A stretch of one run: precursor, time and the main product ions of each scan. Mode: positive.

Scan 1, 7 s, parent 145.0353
# Big peaks (40-100%)
122.0192
# Mid-size peaks (10-40%)
84.9597,121.9663
# Small peaks (0-10%)
97.0079,102.9707,126.9556,103.9561,62.9296,104.0086

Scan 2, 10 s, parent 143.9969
# Big peaks (40-100%)
84.9598,122.0192
# Mid-size peaks (10-40%)
120.0236,102.9703,97.0076
# Small peaks (0-10%)
121.9658,120.9811,102.9482

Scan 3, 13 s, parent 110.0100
# Big peaks (40-100%)
105.0033,100.0243,86.9928
# Mid-size peaks (10-40%)
68.9825,82.0139
# Small peaks (0-10%)
106.0039,101.0250,87.9933,83.0605,93.0448

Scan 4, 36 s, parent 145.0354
# Big peaks (40-100%)
122.0192
# Mid-size peaks (10-40%)
84.9598,121.9661
# Small peaks (0-10%)
97.0079,126.0915,103.0543,102.9704,72.0813

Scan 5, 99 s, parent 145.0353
# Big peaks (40-100%)
122.0192
# Mid-size peaks (10-40%)
84.9598,121.9660
# Small peaks (0-10%)
97.0077,104.0088

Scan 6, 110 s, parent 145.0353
# Big peaks (40-100%)
122.0192
# Mid-size peaks (10-40%)
84.9598,121.9663
# Small peaks (0-10%)
97.0076,102.9701

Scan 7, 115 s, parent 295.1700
# Big peaks (40-100%)
136.0761,195.1128
# Mid-size peaks (10-40%)
224.1684,258.9570,90.9137

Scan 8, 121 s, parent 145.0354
# Big peaks (40-100%)
122.0192
# Mid-size peaks (10-40%)
121.9662,84.9597
# Small peaks (0-10%)
97.0075,104.0085,62.9296

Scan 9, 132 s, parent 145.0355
# Big peaks (40-100%)
122.0193
# Mid-size peaks (10-40%)
121.9662,84.9598
# Small peaks (0-10%)
97.0077,62.9295,104.0087

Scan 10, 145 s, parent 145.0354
# Big peaks (40-100%)
122.0192
# Mid-size peaks (10-40%)
121.9662,84.9598
# Small peaks (0-10%)
97.0076,128.0496,62.9293

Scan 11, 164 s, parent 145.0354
# Big peaks (40-100%)
122.0192
# Mid-size peaks (10-40%)
121.9661
# Small peaks (0-10%)
84.9598,97.0076,62.9295,104.0088,103.9555,117.0701

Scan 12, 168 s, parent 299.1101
# Big peaks (40-100%)
299.1100
# Small peaks (0-10%)
125.0344,199.0960,188.2154,198.1563,63.0909

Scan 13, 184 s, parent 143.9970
# Big peaks (40-100%)
122.0192,84.9598,120.0236
# Mid-size peaks (10-40%)
121.9661,97.0076,102.9701
# Small peaks (0-10%)
102.0129,116.0494,78.9974,62.9294

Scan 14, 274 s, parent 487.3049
# Big peaks (40-100%)
487.3000
# Mid-size peaks (10-40%)
447.2411,80.9482
# Small peaks (0-10%)
465.2575,161.1331,149.0968

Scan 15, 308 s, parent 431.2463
# Big peaks (40-100%)
431.2493,413.2356
# Small peaks (0-10%)
397.6992,291.7290,136.0274,120.8712

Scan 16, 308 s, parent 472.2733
# Big peaks (40-100%)
449.2576,431.2468,80.9480
# Mid-size peaks (10-40%)
450.2607,413.2368
# Small peaks (0-10%)
432.2567,109.1025,326.0889

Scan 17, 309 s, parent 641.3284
# Big peaks (40-100%)
224.0658,337.1500,212.0658
# Mid-size peaks (10-40%)
315.1678
# Small peaks (0-10%)
349.1501,225.0695,531.0252,485.1664,256.0564

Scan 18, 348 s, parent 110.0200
# Big peaks (40-100%)
87.0041
# Mid-size peaks (10-40%)
67.0546,77.9990,96.0093
# Small peaks (0-10%)
72.9375,81.0701,88.0046,90.9477

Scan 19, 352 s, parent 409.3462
# Big peaks (40-100%)
409.3492,201.1640,95.0855,109.1013,119.0852,175.1483,107.0854,121.1011,161.1324,147.1171

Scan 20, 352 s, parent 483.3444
# Big peaks (40-100%)
483.3447
# Mid-size peaks (10-40%)
184.0737
# Small peaks (0-10%)
299.2583,423.1876,88.0392,167.9794,155.0102,446.2487

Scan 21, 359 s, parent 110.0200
# Big peaks (40-100%)
87.0041
# Mid-size peaks (10-40%)
77.9989,96.0092
# Small peaks (0-10%)
67.0545,72.9372,86.0064

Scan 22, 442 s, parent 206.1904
# Big peaks (40-100%)
206.1906,115.9642
# Mid-size peaks (10-40%)
133.9748,113.9642,80.9482
# Small peaks (0-10%)
184.0020,131.9743,114.9659,132.9767,201.8644

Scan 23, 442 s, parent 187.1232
# Big peaks (40-100%)
187.1229
# Mid-size peaks (10-40%)
88.0216
# Small peaks (0-10%)
122.9642,101.0250,85.0747

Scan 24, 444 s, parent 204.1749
# Big peaks (40-100%)
113.9638
# Mid-size peaks (10-40%)
131.9743,204.1749
# Small peaks (0-10%)
154.9901,72.9374,112.9668

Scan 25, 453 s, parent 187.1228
# Big peaks (40-100%)
187.1228
# Mid-size peaks (10-40%)
88.0217,122.9644
# Small peaks (0-10%)
83.0855,54.0686

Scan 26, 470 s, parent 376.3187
# Big peaks (40-100%)
335.1666
# Mid-size peaks (10-40%)
376.3185,333.1503
# Small peaks (0-10%)
336.1703

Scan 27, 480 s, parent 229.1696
# Big peaks (40-100%)
229.1705
# Small peaks (0-10%)
80.9975

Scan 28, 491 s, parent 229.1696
# Big peaks (40-100%)
229.1702
# Small peaks (0-10%)
83.0054

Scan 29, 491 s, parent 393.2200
# Big peaks (40-100%)
329.1770,347.1886
# Mid-size peaks (10-40%)
311.1657,309.1504,307.1356
# Small peaks (0-10%)
330.1790,217.9448,184.1809,261.2567,335.8019

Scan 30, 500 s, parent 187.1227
# Big peaks (40-100%)
187.1228
# Mid-size peaks (10-40%)
122.9645,88.0215
# Small peaks (0-10%)
123.9640,52.0121

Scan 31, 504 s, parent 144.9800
# Big peaks (40-100%)
121.9661
# Mid-size peaks (10-40%)
62.9295,103.9556
# Small peaks (0-10%)
144.9821

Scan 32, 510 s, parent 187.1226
# Big peaks (40-100%)
187.1224
# Mid-size peaks (10-40%)
122.9643
# Small peaks (0-10%)
88.0214,123.9638,83.0856,145.9798,113.1334,92.9289

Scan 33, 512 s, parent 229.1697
# Big peaks (40-100%)
229.1699
# Small peaks (0-10%)
79.0150

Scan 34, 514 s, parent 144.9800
# Big peaks (40-100%)
121.9661
# Mid-size peaks (10-40%)
62.9294,103.9555
# Small peaks (0-10%)
144.9821

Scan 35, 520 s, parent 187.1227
# Big peaks (40-100%)
187.1226
# Mid-size peaks (10-40%)
88.0217
# Small peaks (0-10%)
122.9642,123.9640,95.9342,103.1050

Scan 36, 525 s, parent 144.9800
# Big peaks (40-100%)
121.9662
# Mid-size peaks (10-40%)
62.9295,103.9556
# Small peaks (0-10%)
144.9822

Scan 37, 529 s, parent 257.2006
# Big peaks (40-100%)
257.2008
# Small peaks (0-10%)
173.9877,80.9479,87.9773

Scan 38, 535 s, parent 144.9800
# Big peaks (40-100%)
121.9661
# Mid-size peaks (10-40%)
62.9294,103.9555
# Small peaks (0-10%)
144.9821

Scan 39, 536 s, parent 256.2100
# Big peaks (40-100%)
256.2072
# Mid-size peaks (10-40%)
173.9892,87.9771
# Small peaks (0-10%)
205.0444,121.9985,75.0224

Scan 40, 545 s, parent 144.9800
# Big peaks (40-100%)
121.9661
# Mid-size peaks (10-40%)
62.9294,103.9555
# Small peaks (0-10%)
144.9821

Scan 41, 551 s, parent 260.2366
# Big peaks (40-100%)
260.2374
# Small peaks (0-10%)
146.8279,120.9118,74.8740,57.0624

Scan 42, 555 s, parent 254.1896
# Big peaks (40-100%)
254.1912
# Small peaks (0-10%)
195.0120,113.0754,61.9396,50.9128,90.0054

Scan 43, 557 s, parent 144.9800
# Big peaks (40-100%)
121.9661
# Mid-size peaks (10-40%)
62.9294,103.9555
# Small peaks (0-10%)
144.9821

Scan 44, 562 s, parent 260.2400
# Big peaks (40-100%)
260.2372
# Small peaks (0-10%)
208.3482,150.9496,226.5444,77.0733,69.3724

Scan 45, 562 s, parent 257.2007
# Big peaks (40-100%)
257.2008
# Small peaks (0-10%)
194.9879,87.9775,67.0600

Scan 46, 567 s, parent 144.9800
# Big peaks (40-100%)
121.9661
# Mid-size peaks (10-40%)
62.9294,103.9555
# Small peaks (0-10%)
144.9822

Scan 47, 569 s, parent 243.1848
# Big peaks (40-100%)
243.1853
# Small peaks (0-10%)
217.9729,212.1295

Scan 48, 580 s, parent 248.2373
# Big peaks (40-100%)
248.2377
# Small peaks (0-10%)
184.8335,138.1309,125.9471,92.9809

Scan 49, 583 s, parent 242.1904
# Big peaks (40-100%)
242.1914
# Small peaks (0-10%)
153.1763,51.9239

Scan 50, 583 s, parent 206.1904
# Big peaks (40-100%)
206.1905
# Mid-size peaks (10-40%)
115.9641,133.9747
# Small peaks (0-10%)
184.0011,165.9910,116.9719,135.1040

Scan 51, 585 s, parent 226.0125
# Big peaks (40-100%)
226.1594
# Mid-size peaks (10-40%)
226.2532,226.2169
# Small peaks (0-10%)
225.1396

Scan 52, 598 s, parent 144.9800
# Big peaks (40-100%)
121.9662
# Mid-size peaks (10-40%)
62.9295,103.9555
# Small peaks (0-10%)
144.9826

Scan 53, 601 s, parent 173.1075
# Big peaks (40-100%)
173.1067,172.1122

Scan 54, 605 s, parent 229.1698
# Big peaks (40-100%)
229.1697
# Small peaks (0-10%)
67.8162,118.4640,97.0961,63.7905,81.1622,58.7295,56.2039

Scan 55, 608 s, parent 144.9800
# Big peaks (40-100%)
121.9662
# Mid-size peaks (10-40%)
62.9295,103.9557
# Small peaks (0-10%)
144.9824,120.9651

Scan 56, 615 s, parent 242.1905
# Big peaks (40-100%)
242.1910
# Small peaks (0-10%)
225.5476,97.1705,75.3459,66.3771,85.1796,54.6839

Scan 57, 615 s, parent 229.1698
# Big peaks (40-100%)
229.1700
# Small peaks (0-10%)
133.8793,191.1259

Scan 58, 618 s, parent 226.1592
# Big peaks (40-100%)
226.1595
# Small peaks (0-10%)
91.0541,120.0439,167.1509,176.0422,81.8990,188.8383,82.0977,146.1453,77.1048

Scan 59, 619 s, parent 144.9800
# Big peaks (40-100%)
121.9662
# Mid-size peaks (10-40%)
62.9295,103.9557
# Small peaks (0-10%)
144.9823,120.9651

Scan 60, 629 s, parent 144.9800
# Big peaks (40-100%)
121.9662
# Mid-size peaks (10-40%)
62.9295,103.9556
# Small peaks (0-10%)
144.9819

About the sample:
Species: Rattus
MS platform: Q Exactive
Study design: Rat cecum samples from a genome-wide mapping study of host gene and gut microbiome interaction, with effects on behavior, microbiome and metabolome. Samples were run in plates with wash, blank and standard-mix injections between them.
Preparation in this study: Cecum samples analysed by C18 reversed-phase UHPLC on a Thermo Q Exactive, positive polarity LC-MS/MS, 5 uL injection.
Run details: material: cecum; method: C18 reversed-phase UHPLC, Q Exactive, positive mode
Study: SEED - Rat Cecum
